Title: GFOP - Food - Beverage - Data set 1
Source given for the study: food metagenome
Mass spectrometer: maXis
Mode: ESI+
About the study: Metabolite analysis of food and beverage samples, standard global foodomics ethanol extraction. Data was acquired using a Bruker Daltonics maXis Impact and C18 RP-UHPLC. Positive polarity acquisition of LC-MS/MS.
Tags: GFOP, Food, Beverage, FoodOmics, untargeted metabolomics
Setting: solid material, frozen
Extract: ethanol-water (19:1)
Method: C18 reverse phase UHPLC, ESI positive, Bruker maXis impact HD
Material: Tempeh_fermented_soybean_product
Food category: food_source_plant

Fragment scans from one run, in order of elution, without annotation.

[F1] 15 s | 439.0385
96.923:34
98.918:8
185.041:18
203.052:50
204.059:7
277.091:4
365.105:100
366.110:15
379.125:4
381.079:16

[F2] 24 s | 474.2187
86.098:31
116.072:6
129.103:9
132.102:100
133.105:9
211.155:14
215.135:7
217.116:8
228.182:6
472.288:29

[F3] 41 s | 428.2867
84.082:11
86.098:11
116.069:7
129.103:100
130.105:6
157.134:21
185.128:4
229.156:6
242.186:15
244.165:20

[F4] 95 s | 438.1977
167.072:9
181.087:100
182.088:16
192.077:58
195.101:13
207.101:7
223.095:53
226.085:8
241.107:48
242.113:10

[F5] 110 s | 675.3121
158.097:32
159.100:3
168.082:2
188.071:8
214.086:25
215.091:4
231.113:100
232.116:16

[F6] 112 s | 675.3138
158.097:29
159.100:3
168.080:2
188.071:10
214.086:23
215.089:4
231.113:100
232.116:15
443.154:3

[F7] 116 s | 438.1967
151.075:22
179.072:38
181.084:40
192.077:100
195.102:17
196.073:47
197.076:18
211.098:31
223.095:82
241.107:32

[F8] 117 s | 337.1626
86.038:5
110.073:6
120.079:8
136.076:7
156.079:10
234.124:100
235.126:18

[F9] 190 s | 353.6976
120.081:100
121.084:7
129.103:24
158.093:9
175.119:20
176.108:8
191.118:13
200.140:8
221.128:14
273.119:10

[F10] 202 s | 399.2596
70.067:14
86.098:13
120.083:3
129.101:7
143.117:2
157.133:23
169.133:6
215.139:100
216.142:9
229.151:3

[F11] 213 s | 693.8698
116.071:85
129.103:43
171.076:31
195.076:46
196.060:59
212.103:29
213.087:83
230.113:100
515.787:37
690.390:39

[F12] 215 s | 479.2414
86.098:11
120.081:28
136.076:53
175.119:17
178.085:14
223.107:100
224.110:13
245.123:16
251.100:15
466.241:25

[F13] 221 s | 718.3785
156.076:49
169.133:33
171.149:72
197.128:19
199.143:100
562.767:78
563.270:60
563.768:22
619.312:33
619.810:21

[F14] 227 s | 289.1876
84.083:23
86.098:13
110.071:18
120.082:15
129.102:100
166.061:11
186.124:17
234.119:9
251.149:17
287.053:70

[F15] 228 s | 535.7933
70.067:8
86.098:8
120.082:4
129.103:5
217.117:100
218.121:10
241.127:4
441.171:17
458.198:37
459.199:10

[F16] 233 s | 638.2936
120.080:12
129.102:15
175.038:27
191.116:18
207.064:100
208.070:13
219.111:26
264.100:16
276.133:37
459.218:11

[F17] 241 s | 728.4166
201.123:15
217.118:52
229.117:42
342.202:88
343.204:14
399.222:13
413.238:100
414.241:23
512.305:30
513.311:10

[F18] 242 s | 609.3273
140.070:23
148.076:24
175.147:14
217.118:100
255.064:14
287.139:40
303.085:39
303.133:19
448.186:16
605.268:22

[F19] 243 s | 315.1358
94.068:8
103.055:2
110.061:2
138.055:92
139.058:6
148.113:27
149.060:2
149.115:3
194.117:100
195.120:10

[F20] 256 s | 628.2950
120.081:72
177.054:34
233.164:22
235.107:100
236.110:16
261.159:14
263.101:87
264.104:14
271.059:14
410.170:37

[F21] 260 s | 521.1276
120.082:14
127.040:5
129.102:5
151.041:3
153.018:36
154.022:4
271.059:100
272.062:18
273.074:27
274.077:5

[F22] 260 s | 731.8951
156.076:42
173.128:100
201.123:90
228.132:61
267.107:34
299.170:65
356.145:79
455.212:71
482.261:32
499.286:58

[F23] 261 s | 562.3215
120.080:27
156.076:10
159.113:29
187.108:17
229.154:85
230.156:13
255.066:9
311.080:100
312.081:10
376.223:13

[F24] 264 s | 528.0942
142.027:8
255.064:23
256.063:4
274.039:35
277.046:100
278.050:9
283.042:38
295.060:2
311.024:3
329.033:6

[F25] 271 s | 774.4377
120.081:16
187.107:21
201.123:12
229.118:39
247.143:8
376.186:100
377.189:22
475.254:69
476.256:20
588.337:19

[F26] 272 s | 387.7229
86.098:16
120.080:76
156.102:14
167.069:12
187.106:44
201.122:100
202.124:13
219.148:18
229.118:34
254.115:10

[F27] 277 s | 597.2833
136.076:3
159.092:6
165.018:29
166.023:3
233.129:3
271.059:100
272.063:16
278.148:3
320.181:3
417.055:4

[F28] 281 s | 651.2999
297.123:25
311.136:39
337.118:78
338.122:62
339.133:80
436.224:100
437.228:28
462.202:46
619.274:79
620.275:34

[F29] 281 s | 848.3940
86.098:17
183.111:9
200.139:23
211.107:11
228.134:100
229.136:14
341.217:38
342.220:7
412.255:9
848.392:40

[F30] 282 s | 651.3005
204.064:26
285.123:21
297.123:34
303.133:63
329.148:17
474.164:84
475.172:84
476.177:37
599.248:100
600.249:33
